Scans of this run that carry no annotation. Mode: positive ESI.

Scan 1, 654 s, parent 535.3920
79.058 [2]; 82.067 [2]; 144.985 [3]; 155.001 [3]; 167.118 [2]
192.031 [5]; 215.064 [5]; 249.184 [4]; 261.145 [4]; 281.215 [3]
290.188 [2]; 305.104 [3]; 305.250 [3]; 333.284 [3]; 337.235 [3]
345.686 [3]; 345.797 [3]; 352.360 [100]; 353.359 [28]; 353.378 [7]
413.801 [10]; 419.304 [3]; 420.290 [4]; 431.239 [4]; 453.794 [5]
458.328 [3]; 463.304 [3]; 476.306 [3]; 479.354 [6]; 488.290 [3]
491.447 [3]; 495.073 [4]; 500.277 [3]; 517.306 [3]; 517.376 [2]
535.394 [13]

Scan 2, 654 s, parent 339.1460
80.027 [13]; 81.067 [23]; 134.071 [33]; 157.099 [15]; 161.134 [24]
175.144 [12]; 198.059 [16]; 202.093 [15]; 211.057 [12]; 213.046 [34]
215.094 [16]; 218.162 [20]; 227.062 [14]; 237.077 [23]; 239.183 [18]
240.069 [16]; 240.109 [37]; 261.159 [13]; 266.117 [16]; 269.118 [35]
279.127 [47]; 280.122 [22]; 293.136 [26]; 293.186 [13]; 297.169 [18]
298.312 [21]; 307.146 [14]; 307.155 [27]; 308.151 [37]; 322.161 [32]
322.170 [100]; 322.182 [77]; 322.208 [16]; 323.176 [72]; 324.191 [14]
335.401 [13]

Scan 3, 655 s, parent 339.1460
55.058 [23]; 91.049 [15]; 133.106 [22]; 135.992 [13]; 141.082 [24]
151.156 [23]; 157.101 [21]; 158.101 [40]; 183.126 [14]; 211.954 [14]
215.058 [13]; 223.158 [14]; 226.080 [45]; 229.146 [14]; 251.091 [40]
251.098 [17]; 252.092 [13]; 252.100 [14]; 261.141 [38]; 265.101 [65]
266.111 [24]; 269.113 [17]; 279.118 [42]; 279.217 [24]; 279.793 [19]
288.185 [14]; 296.122 [21]; 307.146 [42]; 307.158 [19]; 309.139 [21]
310.173 [22]; 322.169 [100]; 322.186 [71]; 322.195 [28]; 323.187 [47]
323.236 [18]

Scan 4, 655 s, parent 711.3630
209.187 [45]; 251.045 [24]; 267.017 [31]; 312.188 [24]; 337.248 [31]
385.176 [36]; 385.188 [31]; 407.225 [36]; 442.795 [32]; 461.209 [44]
461.352 [34]; 473.276 [24]; 513.398 [33]; 590.497 [29]; 591.327 [26]
592.318 [37]; 592.340 [29]; 596.255 [31]; 610.341 [24]; 628.985 [38]
645.322 [22]; 651.346 [100]; 651.368 [96]; 652.363 [33]; 652.399 [22]
657.468 [22]; 670.277 [49]; 670.439 [31]; 671.454 [31]; 673.019 [26]
677.253 [34]; 691.788 [29]; 693.348 [31]; 701.916 [22]

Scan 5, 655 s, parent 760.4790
161.112 [5]; 184.077 [12]; 216.925 [6]; 259.092 [6]; 283.161 [7]
296.818 [14]; 343.227 [5]; 345.252 [7]; 377.264 [6]; 387.170 [5]
399.310 [6]; 419.288 [5]; 431.217 [5]; 460.194 [5]; 478.896 [5]
479.195 [5]; 503.176 [5]; 529.379 [5]; 547.325 [5]; 575.488 [9]
579.477 [8]; 583.297 [5]; 587.360 [9]; 620.388 [18]; 640.434 [5]
661.334 [6]; 664.755 [5]; 666.180 [6]; 715.440 [6]; 719.341 [14]
720.224 [5]; 720.343 [4]; 721.222 [6]; 743.259 [8]; 755.801 [15]
760.475 [100]

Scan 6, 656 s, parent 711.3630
100.117 [2]; 113.118 [2]; 149.137 [3]; 177.121 [2]; 282.043 [2]
315.192 [2]; 369.237 [2]; 377.292 [2]; 402.667 [3]; 405.057 [2]
420.219 [2]; 443.125 [2]; 452.235 [2]; 460.285 [2]; 463.378 [2]
489.497 [3]; 494.204 [2]; 515.302 [2]; 533.173 [2]; 536.310 [2]
542.272 [2]; 569.319 [2]; 579.335 [2]; 614.309 [3]; 614.409 [2]
628.955 [2]; 650.690 [2]; 651.350 [10]; 651.370 [3]; 652.364 [5]
656.712 [2]; 669.446 [2]; 677.593 [2]; 693.414 [2]; 698.629 [2]
711.373 [100]

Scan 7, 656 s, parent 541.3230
86.109 [49]; 96.094 [63]; 109.012 [35]; 118.048 [70]; 177.128 [46]
184.898 [63]; 188.102 [39]; 198.856 [35]; 233.132 [35]; 239.178 [37]
258.123 [46]; 269.125 [42]; 279.129 [37]; 281.218 [63]; 283.085 [47]
316.697 [58]; 339.169 [72]; 350.120 [42]; 350.243 [40]; 353.309 [58]
368.161 [35]; 368.368 [65]; 373.743 [54]; 387.161 [42]; 387.708 [91]
413.196 [40]; 432.942 [42]; 439.212 [61]; 441.810 [37]; 448.845 [51]
459.273 [58]; 461.162 [40]; 490.317 [53]; 501.282 [79]; 511.805 [46]
523.320 [100]

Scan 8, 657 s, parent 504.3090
123.083 [38]; 130.962 [24]; 163.080 [40]; 184.044 [37]; 218.160 [26]
225.089 [26]; 263.164 [29]; 265.135 [24]; 271.127 [29]; 277.209 [26]
290.871 [44]; 292.240 [66]; 307.197 [51]; 320.296 [29]; 344.111 [35]
359.349 [45]; 377.198 [26]; 385.192 [51]; 388.186 [39]; 390.386 [38]
399.238 [100]; 401.250 [40]; 417.013 [44]; 422.309 [27]; 429.356 [54]
445.325 [68]; 445.363 [55]; 446.342 [38]; 462.312 [26]; 463.308 [50]
463.325 [29]; 463.345 [26]; 467.808 [26]; 468.317 [46]; 468.811 [85]
488.356 [46]

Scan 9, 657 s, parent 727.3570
87.086 [15]; 189.052 [6]; 213.059 [4]; 250.077 [4]; 265.193 [6]
295.229 [7]; 317.118 [6]; 342.115 [4]; 362.969 [5]; 373.151 [5]
387.134 [6]; 393.197 [7]; 417.102 [4]; 425.226 [7]; 437.808 [5]
449.213 [5]; 461.321 [4]; 471.170 [4]; 478.919 [6]; 507.312 [5]
519.337 [6]; 528.186 [4]; 551.223 [4]; 552.158 [5]; 604.147 [4]
641.739 [5]; 667.326 [8]; 685.300 [5]; 686.222 [4]; 692.887 [4]
694.936 [5]; 701.750 [5]; 709.454 [6]; 710.245 [5]; 710.523 [4]
727.354 [100]

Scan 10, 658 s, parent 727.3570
89.059 [2]; 140.073 [2]; 178.112 [5]; 210.089 [3]; 255.120 [3]
315.085 [3]; 390.342 [2]; 424.204 [2]; 449.201 [3]; 454.927 [4]
487.324 [4]; 502.366 [10]; 509.260 [3]; 512.398 [2]; 528.267 [3]
538.359 [3]; 543.455 [3]; 578.031 [3]; 579.081 [3]; 588.974 [3]
595.320 [3]; 604.952 [3]; 607.297 [3]; 614.307 [2]; 637.965 [5]
646.018 [3]; 684.398 [3]; 685.402 [4]; 688.193 [3]; 688.414 [3]
690.110 [4]; 690.358 [4]; 694.938 [4]; 700.444 [2]; 713.484 [3]
727.364 [100]

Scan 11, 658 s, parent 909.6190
95.085 [5]; 280.087 [2]; 402.111 [3]; 466.224 [3]; 485.111 [3]
563.497 [2]; 567.376 [3]; 575.323 [2]; 575.706 [3]; 595.395 [2]
651.145 [4]; 657.322 [2]; 669.408 [3]; 680.052 [3]; 680.922 [2]
699.927 [11]; 708.453 [3]; 772.628 [3]; 824.344 [2]; 831.480 [2]
855.655 [2]; 865.113 [2]; 867.705 [3]; 869.202 [2]; 893.227 [3]
893.520 [2]; 898.924 [2]; 906.469 [2]; 909.624 [100]

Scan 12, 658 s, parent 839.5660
116.078 [6]; 175.092 [4]; 371.239 [5]; 380.220 [5]; 396.052 [6]
398.181 [9]; 414.087 [7]; 426.001 [5]; 449.247 [4]; 495.175 [5]
497.212 [4]; 507.247 [4]; 513.901 [4]; 564.150 [5]; 619.525 [7]
630.329 [5]; 638.276 [11]; 642.347 [7]; 655.568 [4]; 659.246 [4]
662.297 [4]; 691.205 [7]; 723.036 [4]; 724.219 [4]; 731.072 [7]
746.187 [8]; 753.482 [5]; 758.909 [6]; 759.074 [4]; 765.489 [9]
771.398 [6]; 793.290 [5]; 794.328 [4]; 822.501 [6]; 825.758 [5]
839.563 [100]

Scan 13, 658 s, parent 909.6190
145.074 [3]; 220.163 [3]; 434.435 [3]; 495.004 [3]; 537.266 [3]
584.388 [5]; 601.311 [3]; 629.488 [3]; 651.384 [6]; 663.425 [3]
683.404 [3]; 690.465 [12]; 701.463 [3]; 719.060 [3]; 747.926 [6]
765.027 [5]; 774.767 [3]; 780.159 [4]; 818.488 [3]; 823.191 [3]
860.089 [3]; 865.045 [3]; 873.981 [5]; 882.124 [3]; 892.559 [4]
909.624 [100]

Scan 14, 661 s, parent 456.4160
72.043 [22]; 120.983 [41]; 139.037 [26]; 146.112 [28]; 161.095 [27]
181.053 [30]; 187.088 [56]; 205.162 [35]; 206.100 [28]; 209.162 [47]
218.145 [28]; 234.144 [23]; 235.170 [56]; 244.024 [26]; 261.990 [24]
293.303 [29]; 311.186 [26]; 319.177 [26]; 321.154 [27]; 327.200 [24]
328.831 [26]; 331.217 [40]; 334.060 [24]; 343.232 [29]; 345.283 [28]
367.269 [28]; 374.283 [32]; 374.375 [100]; 374.389 [57]; 393.384 [33]
398.235 [29]; 415.128 [38]; 416.234 [27]; 417.208 [26]; 440.308 [63]
440.321 [24]

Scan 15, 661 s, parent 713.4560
123.039 [20]; 164.044 [24]; 254.977 [34]; 265.108 [21]; 270.321 [25]
291.088 [19]; 321.267 [18]; 343.208 [17]; 343.987 [17]; 347.218 [25]
368.228 [17]; 383.192 [19]; 385.178 [18]; 386.186 [100]; 422.304 [19]
435.287 [23]; 447.227 [17]; 464.311 [23]; 469.146 [25]; 508.246 [21]
509.313 [22]; 519.304 [27]; 522.260 [52]; 525.178 [21]; 528.757 [61]
556.274 [29]; 614.396 [17]; 626.037 [29]; 631.022 [39]; 631.230 [27]
654.171 [19]; 655.380 [20]; 657.393 [32]; 672.224 [26]; 700.099 [19]

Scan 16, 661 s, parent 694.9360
141.090 [4]; 179.076 [4]; 179.103 [4]; 191.110 [8]; 281.138 [6]
361.170 [5]; 362.957 [4]; 381.229 [4]; 391.284 [4]; 391.322 [4]
392.213 [6]; 420.322 [5]; 421.224 [6]; 454.185 [4]; 458.339 [4]
491.361 [4]; 496.310 [4]; 506.186 [5]; 506.302 [4]; 510.432 [4]
527.211 [5]; 543.647 [6]; 549.404 [6]; 556.016 [10]; 576.711 [4]
583.366 [4]; 598.473 [4]; 604.415 [4]; 607.367 [5]; 621.464 [4]
635.379 [5]; 654.334 [4]; 657.334 [7]; 664.954 [5]; 666.288 [4]
694.945 [100]

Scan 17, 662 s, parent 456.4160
105.072 [24]; 115.091 [11]; 135.081 [14]; 135.118 [15]; 154.085 [13]
164.933 [13]; 237.083 [14]; 237.187 [11]; 254.216 [14]; 255.148 [16]
257.269 [13]; 285.120 [11]; 311.207 [22]; 315.175 [13]; 319.184 [16]
325.005 [13]; 327.225 [15]; 338.408 [14]; 339.203 [13]; 355.298 [15]
356.164 [11]; 361.258 [11]; 367.248 [11]; 367.278 [17]; 373.305 [33]
374.383 [100]; 374.398 [15]; 375.392 [13]; 375.404 [20]; 414.191 [12]
415.224 [32]; 415.280 [22]; 416.231 [12]; 417.235 [28]; 440.317 [14]
456.417 [25]

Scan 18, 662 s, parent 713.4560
138.064 [27]; 167.051 [25]; 175.136 [22]; 194.035 [21]; 207.050 [37]
305.137 [25]; 340.672 [21]; 357.683 [26]; 375.308 [23]; 408.198 [37]
422.269 [41]; 445.317 [38]; 469.291 [38]; 491.182 [52]; 497.082 [22]
529.288 [25]; 544.306 [100]; 553.124 [23]; 560.402 [31]; 570.212 [24]
570.263 [21]; 580.123 [30]; 599.507 [27]; 607.347 [32]; 613.366 [23]
632.065 [22]; 632.999 [24]; 639.416 [29]; 669.113 [32]; 683.359 [35]
685.798 [58]

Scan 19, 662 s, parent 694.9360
153.059 [11]; 173.095 [17]; 181.106 [10]; 215.063 [13]; 237.100 [10]
285.095 [10]; 307.249 [15]; 350.247 [10]; 357.139 [10]; 361.162 [12]
381.981 [11]; 412.247 [12]; 417.296 [12]; 441.171 [11]; 457.037 [13]
465.360 [22]; 469.275 [11]; 484.236 [24]; 500.102 [13]; 501.794 [18]
549.423 [14]; 564.066 [10]; 572.068 [15]; 604.253 [11]; 614.079 [10]
632.272 [11]; 636.461 [10]; 637.258 [13]; 650.118 [15]; 678.549 [11]
679.725 [18]; 694.929 [100]

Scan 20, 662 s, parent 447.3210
121.106 [43]; 135.087 [62]; 136.018 [43]; 140.033 [60]; 152.147 [47]
158.000 [62]; 160.037 [43]; 169.035 [43]; 202.091 [55]; 207.042 [64]
213.163 [43]; 236.086 [43]; 241.106 [51]; 247.092 [40]; 259.139 [60]
280.208 [45]; 290.132 [43]; 292.035 [66]; 306.250 [53]; 320.156 [43]
324.245 [57]; 335.011 [62]; 349.256 [57]; 367.209 [68]; 373.346 [66]
390.251 [43]; 402.349 [62]; 406.307 [43]; 406.376 [45]; 407.012 [53]
407.188 [85]; 407.220 [96]; 412.304 [62]; 429.343 [100]; 439.765 [43]
441.252 [94]

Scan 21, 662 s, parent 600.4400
89.060 [5]; 119.062 [5]; 133.083 [8]; 153.097 [5]; 165.159 [5]
245.096 [9]; 263.239 [6]; 264.003 [6]; 265.994 [20]; 267.011 [6]
280.014 [11]; 295.152 [17]; 304.155 [4]; 318.281 [7]; 332.071 [5]
346.150 [5]; 360.297 [4]; 373.336 [4]; 387.175 [4]; 413.292 [4]
419.359 [5]; 445.166 [6]; 478.150 [4]; 478.180 [100]; 478.210 [7]
478.234 [4]; 479.185 [8]; 481.378 [8]; 516.117 [4]; 516.388 [9]
550.829 [4]; 555.362 [4]; 559.220 [4]; 560.111 [5]; 582.420 [4]
584.461 [4]

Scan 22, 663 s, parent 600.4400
99.119 [3]; 117.090 [3]; 117.098 [8]; 133.089 [6]; 149.133 [3]
166.120 [2]; 257.158 [3]; 257.226 [3]; 261.118 [4]; 266.009 [3]
279.126 [4]; 280.005 [3]; 318.266 [3]; 319.177 [3]; 336.063 [3]
346.234 [3]; 386.127 [3]; 415.281 [4]; 445.268 [4]; 447.219 [3]
459.267 [3]; 478.180 [100]; 479.179 [9]; 479.195 [6]; 509.337 [3]
516.116 [3]; 531.992 [6]; 533.285 [3]; 554.335 [6]; 561.121 [3]
572.371 [4]; 583.350 [5]; 583.444 [10]; 589.100 [3]; 592.425 [3]
598.337 [3]

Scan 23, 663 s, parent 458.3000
89.062 [8]; 98.101 [13]; 111.086 [17]; 149.140 [13]; 193.161 [7]
199.063 [11]; 203.150 [9]; 218.148 [12]; 219.104 [15]; 222.128 [12]
230.114 [9]; 252.075 [9]; 259.129 [7]; 273.129 [10]; 282.049 [7]
311.193 [29]; 311.209 [56]; 342.232 [7]; 356.259 [14]; 367.258 [41]
367.277 [53]; 368.269 [49]; 375.384 [9]; 377.390 [15]; 384.248 [7]
401.176 [10]; 412.346 [13]; 417.240 [16]; 417.292 [7]; 419.165 [7]
424.502 [19]; 440.306 [26]; 440.320 [100]; 441.306 [25]; 441.326 [12]
441.362 [22]

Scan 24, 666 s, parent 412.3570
104.066 [40]; 115.092 [59]; 141.073 [67]; 141.081 [46]; 169.106 [50]
169.167 [89]; 172.126 [40]; 176.053 [46]; 187.143 [38]; 190.154 [40]
206.955 [40]; 231.091 [50]; 233.143 [40]; 241.081 [50]; 249.132 [36]
249.859 [46]; 253.169 [44]; 268.129 [36]; 274.146 [59]; 275.166 [36]
277.220 [36]; 287.164 [48]; 294.879 [40]; 314.258 [36]; 331.119 [36]
335.188 [42]; 353.220 [50]; 371.155 [50]; 371.182 [38]; 371.225 [53]
371.253 [87]; 371.266 [50]; 372.136 [38]; 373.182 [100]; 384.177 [40]
395.370 [55]

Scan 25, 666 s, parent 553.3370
133.085 [21]; 134.093 [23]; 137.138 [100]; 225.012 [22]; 228.070 [42]
239.141 [20]; 276.246 [20]; 285.188 [42]; 293.978 [20]; 327.223 [29]
345.229 [23]; 356.250 [29]; 365.207 [21]; 401.703 [21]; 414.252 [28]
415.447 [23]; 429.161 [27]; 442.191 [22]; 449.326 [27]; 452.668 [24]
456.234 [22]; 466.322 [26]; 512.139 [23]; 512.246 [37]; 513.272 [22]
521.317 [22]; 534.025 [24]; 534.173 [29]; 535.258 [23]; 542.973 [23]
543.889 [21]; 553.335 [46]

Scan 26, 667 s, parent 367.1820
70.034 [25]; 93.038 [24]; 102.974 [64]; 103.054 [26]; 111.115 [26]
121.106 [25]; 135.040 [29]; 136.970 [30]; 137.148 [33]; 144.068 [51]
151.053 [38]; 163.101 [34]; 219.178 [38]; 221.188 [26]; 248.791 [28]
251.088 [26]; 257.190 [26]; 277.138 [42]; 279.123 [34]; 285.102 [100]
287.214 [34]; 305.179 [66]; 309.167 [29]; 309.209 [28]; 321.180 [28]
323.073 [26]; 326.248 [66]; 326.312 [29]; 335.188 [30]; 335.198 [39]
336.197 [78]; 349.268 [76]; 350.079 [30]; 350.260 [28]; 352.192 [28]
365.144 [25]

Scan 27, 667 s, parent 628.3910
53.052 [22]; 99.045 [22]; 112.110 [25]; 133.087 [31]; 174.023 [26]
177.113 [22]; 185.193 [33]; 187.142 [27]; 215.130 [26]; 234.175 [24]
260.198 [38]; 289.108 [24]; 293.182 [39]; 301.056 [27]; 309.072 [24]
367.876 [24]; 393.035 [32]; 398.454 [48]; 404.187 [28]; 409.314 [24]
446.274 [25]; 458.369 [24]; 495.023 [25]; 500.302 [38]; 555.357 [24]
557.421 [24]; 573.776 [33]; 582.123 [45]; 600.263 [100]

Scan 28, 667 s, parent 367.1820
94.034 [16]; 98.965 [19]; 111.085 [24]; 114.993 [39]; 135.123 [22]
142.085 [20]; 149.134 [22]; 158.019 [30]; 165.033 [16]; 165.053 [17]
168.008 [17]; 191.115 [100]; 198.956 [16]; 199.008 [28]; 202.162 [16]
210.139 [22]; 215.018 [19]; 239.093 [16]; 241.170 [27]; 245.089 [16]
265.109 [19]; 281.041 [21]; 285.123 [35]; 293.136 [21]; 295.244 [17]
307.167 [17]; 308.165 [25]; 309.175 [18]; 310.174 [55]; 321.114 [37]
323.285 [27]; 324.151 [17]; 326.260 [34]; 327.081 [22]; 327.244 [19]
350.302 [23]

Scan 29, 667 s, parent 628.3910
175.158 [21]; 195.088 [13]; 197.187 [26]; 212.890 [13]; 255.879 [13]
259.126 [14]; 282.135 [15]; 288.831 [21]; 289.059 [13]; 308.875 [25]
310.202 [17]; 340.128 [13]; 345.199 [15]; 361.274 [13]; 369.790 [18]
385.210 [100]; 390.174 [14]; 418.937 [14]; 443.220 [17]; 447.231 [16]
456.134 [26]; 486.113 [15]; 509.330 [15]; 516.024 [23]; 545.933 [13]
546.953 [19]; 553.810 [13]; 557.384 [27]; 567.306 [15]; 568.983 [13]
601.296 [21]; 602.047 [30]; 606.930 [13]; 628.388 [57]

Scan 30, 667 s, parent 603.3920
95.083 [8]; 109.073 [7]; 139.023 [16]; 160.958 [9]; 176.136 [7]
249.104 [9]; 249.131 [8]; 253.977 [10]; 269.921 [8]; 275.165 [8]
326.145 [7]; 361.102 [7]; 363.213 [10]; 387.295 [9]; 415.229 [11]
417.189 [7]; 417.316 [8]; 421.104 [11]; 426.298 [9]; 428.178 [10]
433.306 [8]; 455.214 [8]; 461.282 [7]; 468.957 [9]; 474.320 [8]
480.166 [10]; 480.181 [33]; 487.315 [7]; 490.308 [12]; 499.295 [8]
501.404 [10]; 503.361 [7]; 531.358 [10]; 547.352 [7]; 562.095 [8]
603.396 [100]

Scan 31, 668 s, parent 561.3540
108.055 [32]; 169.091 [28]; 221.035 [43]; 240.069 [30]; 261.049 [33]
265.982 [28]; 281.130 [38]; 291.155 [54]; 297.176 [66]; 308.690 [67]
324.330 [39]; 333.270 [36]; 348.211 [33]; 349.224 [28]; 364.218 [30]
367.290 [43]; 376.164 [100]; 389.273 [36]; 391.286 [34]; 413.353 [28]
415.364 [46]; 419.284 [62]; 437.178 [34]; 439.814 [33]; 444.225 [74]
447.129 [45]; 461.322 [83]; 473.362 [32]; 478.190 [33]; 498.285 [32]
502.398 [36]; 515.203 [30]; 521.242 [50]; 527.121 [28]; 532.372 [32]
543.383 [34]

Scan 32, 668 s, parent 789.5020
129.122 [26]; 133.092 [100]; 226.147 [24]; 237.075 [26]; 237.115 [19]
263.163 [38]; 270.090 [41]; 347.205 [20]; 360.180 [19]; 378.158 [18]
455.852 [30]; 480.335 [19]; 487.304 [26]; 504.318 [18]; 505.267 [23]
508.355 [23]; 550.178 [18]; 585.274 [38]; 593.062 [24]; 603.181 [24]
604.364 [20]; 607.600 [21]; 672.650 [22]; 675.354 [20]; 684.965 [21]
699.172 [29]; 705.911 [22]; 706.955 [20]; 709.201 [19]; 724.812 [28]
744.228 [26]; 745.160 [20]; 750.607 [18]; 781.960 [18]

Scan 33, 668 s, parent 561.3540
80.949 [63]; 97.100 [72]; 123.082 [51]; 149.019 [88]; 162.137 [84]
176.202 [51]; 193.974 [65]; 235.002 [56]; 251.986 [88]; 266.156 [63]
272.256 [60]; 289.217 [81]; 307.194 [65]; 351.103 [51]; 364.236 [56]
379.248 [58]; 385.167 [58]; 406.344 [60]; 446.307 [60]; 460.184 [51]
461.324 [58]; 471.042 [86]; 475.404 [74]; 479.341 [100]; 489.370 [58]
499.355 [55]; 499.371 [84]; 515.333 [67]; 540.814 [77]; 543.369 [53]

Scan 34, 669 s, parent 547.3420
105.036 [8]; 140.072 [6]; 189.129 [6]; 193.132 [7]; 200.148 [6]
209.121 [14]; 214.122 [7]; 239.136 [9]; 265.169 [7]; 271.150 [6]
291.158 [5]; 308.224 [6]; 314.929 [7]; 326.185 [5]; 327.057 [5]
346.125 [6]; 349.073 [6]; 368.266 [7]; 387.200 [5]; 389.320 [5]
394.141 [6]; 402.072 [5]; 404.326 [6]; 419.324 [13]; 440.205 [6]
443.542 [15]; 444.220 [7]; 446.125 [7]; 474.346 [7]; 487.356 [13]
489.397 [8]; 505.393 [15]; 507.349 [7]; 516.310 [6]; 525.326 [6]
547.344 [100]

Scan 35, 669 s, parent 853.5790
162.051 [54]; 165.045 [41]; 221.108 [48]; 237.971 [54]; 244.986 [89]
249.147 [39]; 365.169 [39]; 381.180 [43]; 395.203 [39]; 613.310 [76]
613.848 [39]; 647.743 [74]; 659.294 [87]; 723.432 [61]; 725.594 [43]
738.343 [54]; 739.832 [100]; 742.713 [39]; 755.388 [48]; 769.390 [39]
771.735 [43]; 779.979 [48]; 788.100 [76]; 818.108 [72]; 825.361 [48]
835.427 [74]

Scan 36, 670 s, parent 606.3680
85.100 [49]; 109.092 [42]; 130.086 [42]; 203.153 [43]; 209.089 [38]
229.163 [40]; 249.214 [53]; 260.192 [40]; 267.970 [36]; 321.135 [38]
375.289 [38]; 384.209 [74]; 393.746 [38]; 422.973 [79]; 431.139 [38]
436.308 [70]; 460.395 [66]; 473.693 [45]; 476.370 [49]; 488.367 [47]
491.370 [42]; 491.521 [57]; 494.018 [38]; 501.264 [53]; 512.762 [62]
527.461 [40]; 544.426 [38]; 546.341 [75]; 546.411 [40]; 560.118 [42]
579.977 [38]; 589.425 [38]; 601.661 [100]

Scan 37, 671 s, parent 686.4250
133.082 [43]; 197.233 [100]; 213.214 [43]; 217.094 [55]; 220.096 [47]
238.946 [43]; 253.167 [51]; 257.257 [90]; 263.115 [41]; 307.104 [49]
319.116 [49]; 349.181 [67]; 369.180 [61]; 395.422 [61]; 402.132 [47]
411.267 [47]; 418.208 [49]; 489.247 [43]; 526.230 [47]; 539.366 [45]
562.416 [65]; 573.370 [47]; 596.427 [71]; 601.365 [51]; 605.933 [71]
615.319 [51]; 619.415 [84]; 628.386 [51]; 629.295 [43]; 638.242 [41]
645.290 [61]; 645.439 [41]; 651.248 [49]; 657.921 [47]; 669.194 [45]
681.386 [57]

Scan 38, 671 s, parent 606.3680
112.110 [31]; 119.089 [42]; 133.085 [66]; 137.062 [38]; 149.143 [100]
152.105 [33]; 183.090 [41]; 189.128 [34]; 223.024 [44]; 236.196 [31]
248.163 [38]; 267.023 [42]; 275.171 [33]; 299.150 [44]; 303.259 [33]
319.286 [38]; 324.901 [31]; 325.030 [38]; 336.227 [38]; 351.221 [31]
415.370 [31]; 428.265 [78]; 439.224 [66]; 442.376 [31]; 443.385 [31]
466.842 [31]; 519.172 [31]; 519.294 [31]; 522.261 [67]; 585.751 [36]
588.374 [31]; 590.253 [47]; 591.317 [33]

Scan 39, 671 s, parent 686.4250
59.991 [4]; 125.056 [4]; 126.097 [5]; 133.087 [4]; 186.135 [11]
210.094 [4]; 226.181 [4]; 253.140 [7]; 296.826 [5]; 372.215 [5]
380.244 [5]; 381.221 [4]; 405.975 [6]; 415.192 [9]; 421.081 [6]
438.854 [4]; 455.023 [5]; 455.691 [4]; 457.407 [6]; 470.805 [4]
541.393 [7]; 548.682 [13]; 562.185 [4]; 574.420 [5]; 605.490 [4]
606.307 [4]; 620.455 [9]; 629.344 [4]; 634.483 [6]; 637.814 [4]
645.136 [4]; 646.282 [6]; 647.247 [6]; 673.941 [5]; 677.862 [6]
686.432 [100]

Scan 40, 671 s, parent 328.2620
105.033 [41]; 107.971 [41]; 129.044 [37]; 135.121 [37]; 137.132 [47]
153.082 [100]; 160.979 [43]; 161.134 [57]; 169.100 [45]; 174.131 [51]
175.040 [53]; 176.861 [41]; 187.131 [51]; 188.052 [65]; 200.091 [37]
202.113 [57]; 209.129 [39]; 210.129 [37]; 229.240 [49]; 232.117 [47]
235.175 [80]; 246.132 [45]; 248.110 [45]; 255.131 [78]; 256.164 [45]
257.177 [75]; 259.108 [69]; 260.016 [67]; 268.989 [39]; 286.137 [57]
294.190 [41]; 295.066 [41]; 306.099 [55]

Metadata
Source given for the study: cover crops
Preparation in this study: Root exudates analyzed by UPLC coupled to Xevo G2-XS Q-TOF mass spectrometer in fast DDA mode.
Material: root exudate
Project: CoverCrop RootExudates LCMS/MS DDA
